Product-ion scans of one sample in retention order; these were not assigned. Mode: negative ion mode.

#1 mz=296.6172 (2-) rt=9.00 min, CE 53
<peaks>
- 96.9611(100)
- 79.9578(72)
- 496.2743(14)
- 296.6178(13)
- 80.9656(7)
- 106.9822(6)
- 497.2771(6)
- 124.0091(3)
- 95.9531(2)
</peaks>

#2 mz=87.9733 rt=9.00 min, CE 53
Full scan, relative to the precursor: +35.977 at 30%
<peaks>
- 69.1448(100)
- 82.1344(99)
- 66.7726(89)
</peaks>

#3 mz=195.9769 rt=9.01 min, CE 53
<peaks>
- 160.8432(100)
- 91.9910(69)
- 70.9463(15)
- 122.9862(13)
- 170.8727(13)
- 130.9008(12)
- 57.9434(10)
</peaks>

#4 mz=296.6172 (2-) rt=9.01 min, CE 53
<peaks>
- 96.9611(100)
- 79.9578(71)
- 98.9569(15)
- 81.9536(13)
- 497.2795(11)
- 80.9655(6)
- 498.2698(6)
- 106.9822(4)
- 496.2741(4)
- 91.9928(3)
- 98.9652(2)
- 97.9603(2)
</peaks>

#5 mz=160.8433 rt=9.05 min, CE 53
<peaks>
- 160.8434(100)
- 91.9916(2)
- 102.0149(1)
- 57.0387(1)
</peaks>

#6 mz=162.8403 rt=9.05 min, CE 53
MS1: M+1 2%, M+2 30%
<peaks>
- 162.8405(100)
- 91.9897(5)
- 134.1180(1)
- 72.0106(1)
- 67.0472(1)
</peaks>

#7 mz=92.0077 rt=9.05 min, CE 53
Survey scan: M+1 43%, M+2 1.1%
<peaks>
- 58.5596(100)
</peaks>

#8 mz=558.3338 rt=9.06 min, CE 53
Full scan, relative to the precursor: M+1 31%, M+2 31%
<peaks>
- 78.9594(100)
- 284.2687(49)
- 283.2645(21)
- 91.9937(17)
- 509.3452(14)
- 96.9611(11)
- 91.9872(9)
- 79.9579(9)
- 86.9606(5)
- 65.0041(4)
</peaks>

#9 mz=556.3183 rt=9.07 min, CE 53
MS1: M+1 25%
<peaks>
- 78.9594(100)
- 281.2484(34)
- 91.9918(20)
- 506.3264(20)
- 556.3152(12)
- 279.2339(12)
- 232.2486(5)
- 543.6033(5)
</peaks>

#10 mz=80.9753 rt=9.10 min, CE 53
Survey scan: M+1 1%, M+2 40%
<peaks>
- 68.2432(100)
- 54.6030(74)
</peaks>

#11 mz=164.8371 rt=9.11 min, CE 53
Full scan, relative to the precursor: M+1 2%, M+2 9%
<peaks>
- 164.8372(100)
- 124.4049(3)
- 103.2917(3)
- 73.5144(3)
- 62.2701(3)
- 58.3535(3)
- 78.3678(3)
</peaks>

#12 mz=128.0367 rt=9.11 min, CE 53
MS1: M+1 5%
<peaks>
- 128.0367(100)
- 91.9897(9)
- 58.0573(9)
- 107.0833(9)
- 71.0806(8)
</peaks>

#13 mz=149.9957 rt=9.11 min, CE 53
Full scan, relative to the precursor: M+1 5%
<peaks>
- 91.9923(100)
- 149.9952(50)
- 57.5716(23)
- 144.6996(20)
- 98.3074(20)
- 123.7061(20)
- 121.7789(19)
- 72.1586(18)
</peaks>

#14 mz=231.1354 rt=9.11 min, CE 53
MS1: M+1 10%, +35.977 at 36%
<peaks>
- 130.0886(100)
- 91.9932(55)
- 143.1209(38)
- 187.1109(38)
- 68.9960(22)
- 73.0410(21)
- 231.1365(20)
- 163.8446(16)
- 212.0710(15)
- 229.2502(15)
- 115.9908(13)
- 55.9030(11)
</peaks>

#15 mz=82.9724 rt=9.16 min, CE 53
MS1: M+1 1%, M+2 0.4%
<peaks>
- 62.9670(100)
- 76.4218(90)
- 73.4749(85)
- 53.0965(73)
</peaks>

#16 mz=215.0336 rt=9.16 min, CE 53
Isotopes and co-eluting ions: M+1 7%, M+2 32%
<peaks>
- 215.0338(100)
- 59.0138(34)
- 93.0966(27)
- 69.9232(25)
</peaks>

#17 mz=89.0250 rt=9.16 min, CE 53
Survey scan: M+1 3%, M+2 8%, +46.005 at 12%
<peaks>
- 89.0251(100)
- 71.0142(4)
- 67.2592(4)
- 60.5607(3)
- 71.3779(3)
</peaks>

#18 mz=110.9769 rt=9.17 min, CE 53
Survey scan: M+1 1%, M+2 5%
<peaks>
- 80.9656(100)
- 79.9577(3)
</peaks>

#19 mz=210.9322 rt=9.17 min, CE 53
<peaks>
- 154.9486(100)
- 91.9898(74)
- 102.1102(34)
- 50.0194(24)
</peaks>

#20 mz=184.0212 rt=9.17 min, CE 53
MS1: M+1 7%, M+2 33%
<peaks>
- 68.9959(100)
- 69.9992(34)
- 91.9929(31)
- 113.9900(22)
- 86.0929(19)
- 150.1797(17)
- 52.9050(15)
- 50.9036(14)
</peaks>

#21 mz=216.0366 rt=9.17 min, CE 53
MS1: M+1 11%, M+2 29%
<peaks>
- 91.9937(100)
- 71.8453(76)
- 91.9889(65)
- 197.3261(64)
- 89.5462(60)
- 70.0492(59)
- 62.4048(56)
</peaks>

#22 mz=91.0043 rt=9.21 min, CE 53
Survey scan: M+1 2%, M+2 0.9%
<peaks>
- 56.9830(100)
- 53.1481(92)
- 56.5567(89)
</peaks>

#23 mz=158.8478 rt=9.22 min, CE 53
<peaks>
- 158.8480(100)
- 91.9917(17)
- 65.9862(7)
- 87.1287(6)
- 127.3439(6)
- 76.6754(6)
- 57.3084(6)
- 75.1755(5)
</peaks>

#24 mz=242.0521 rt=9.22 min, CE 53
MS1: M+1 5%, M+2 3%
<peaks>
- 61.9883(100)
- 91.9917(3)
</peaks>

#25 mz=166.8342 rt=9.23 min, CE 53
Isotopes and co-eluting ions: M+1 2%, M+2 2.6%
<peaks>
- 166.8345(100)
- 68.9956(19)
- 91.9895(13)
- 54.0184(12)
- 111.0064(10)
</peaks>

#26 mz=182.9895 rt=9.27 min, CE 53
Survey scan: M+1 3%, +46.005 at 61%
<peaks>
- 68.9959(100)
- 112.9871(23)
</peaks>

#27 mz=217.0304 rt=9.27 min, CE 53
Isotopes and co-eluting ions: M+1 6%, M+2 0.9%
<peaks>
- 217.0309(100)
- 91.9890(46)
- 158.2555(32)
- 88.5843(30)
- 99.4082(29)
- 72.1722(26)
- 53.0581(25)
- 57.3044(24)
</peaks>

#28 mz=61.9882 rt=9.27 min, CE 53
<peaks>
- 61.9884(100)
</peaks>

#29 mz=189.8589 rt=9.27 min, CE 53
<peaks>
- 61.9883(100)
- 143.8665(64)
- 161.8770(38)
- 91.9922(6)
- 189.8600(6)
</peaks>

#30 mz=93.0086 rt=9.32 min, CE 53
<peaks>
- 93.0106(100)
- 65.0146(83)
- 57.0618(43)
- 53.0606(37)
</peaks>

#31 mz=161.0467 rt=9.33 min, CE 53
<peaks>
- 91.9929(100)
- 139.9836(87)
- 82.0752(80)
- 71.9523(77)
- 86.9789(69)
- 64.9081(64)
</peaks>

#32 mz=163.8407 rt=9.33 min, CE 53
<peaks>
- 163.8409(100)
- 91.9904(30)
- 141.1436(19)
- 95.0208(18)
</peaks>

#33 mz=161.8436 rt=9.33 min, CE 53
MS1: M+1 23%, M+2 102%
<peaks>
- 161.8438(100)
- 96.4416(26)
- 85.9542(25)
- 76.7913(24)
- 68.1374(24)
- 60.9579(23)
- 93.2531(22)
- 89.3384(21)
- 54.4616(20)
</peaks>

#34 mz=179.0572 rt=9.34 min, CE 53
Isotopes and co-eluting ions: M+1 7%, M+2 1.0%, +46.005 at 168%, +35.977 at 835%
<peaks>
- 59.0140(100)
- 96.2378(79)
- 159.8818(77)
- 79.1384(77)
- 91.9895(76)
- 83.7437(68)
- 58.8783(66)
- 86.1521(64)
- 52.2759(63)
- 70.6516(58)
- 75.4526(57)
</peaks>

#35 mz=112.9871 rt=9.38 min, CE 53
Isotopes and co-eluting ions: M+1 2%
<peaks>
- 68.9958(100)
- 112.9870(4)
</peaks>

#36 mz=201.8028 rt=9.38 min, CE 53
<peaks>
- 164.8374(100)
- 201.8035(62)
- 166.8346(30)
- 91.9900(17)
- 91.9953(9)
- 195.0838(7)
- 193.0044(7)
- 56.0205(6)
</peaks>

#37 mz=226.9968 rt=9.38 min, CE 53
<peaks>
- 91.9919(100)
- 190.9909(45)
- 90.0039(39)
- 86.0371(37)
- 62.0797(37)
</peaks>

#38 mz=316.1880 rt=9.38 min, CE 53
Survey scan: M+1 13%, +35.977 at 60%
<peaks>
- 316.1905(100)
- 74.0250(86)
- 91.9925(77)
- 61.9883(76)
- 129.1047(58)
- 215.0920(54)
- 152.1043(51)
- 143.1429(49)
- 96.8814(46)
- 128.1095(44)
</peaks>

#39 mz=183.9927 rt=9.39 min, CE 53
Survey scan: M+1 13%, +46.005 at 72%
<peaks>
- 68.9960(100)
- 69.9993(36)
- 113.9905(18)
- 91.9907(14)
- 51.9203(10)
- 82.8926(10)
</peaks>

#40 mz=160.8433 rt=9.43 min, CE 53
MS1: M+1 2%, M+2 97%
<peaks>
- 160.8435(100)
- 91.9921(1)
- 53.0423(1)
</peaks>

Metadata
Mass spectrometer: Thermo Q Exactive Orbitrap
Run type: pooled QC
Run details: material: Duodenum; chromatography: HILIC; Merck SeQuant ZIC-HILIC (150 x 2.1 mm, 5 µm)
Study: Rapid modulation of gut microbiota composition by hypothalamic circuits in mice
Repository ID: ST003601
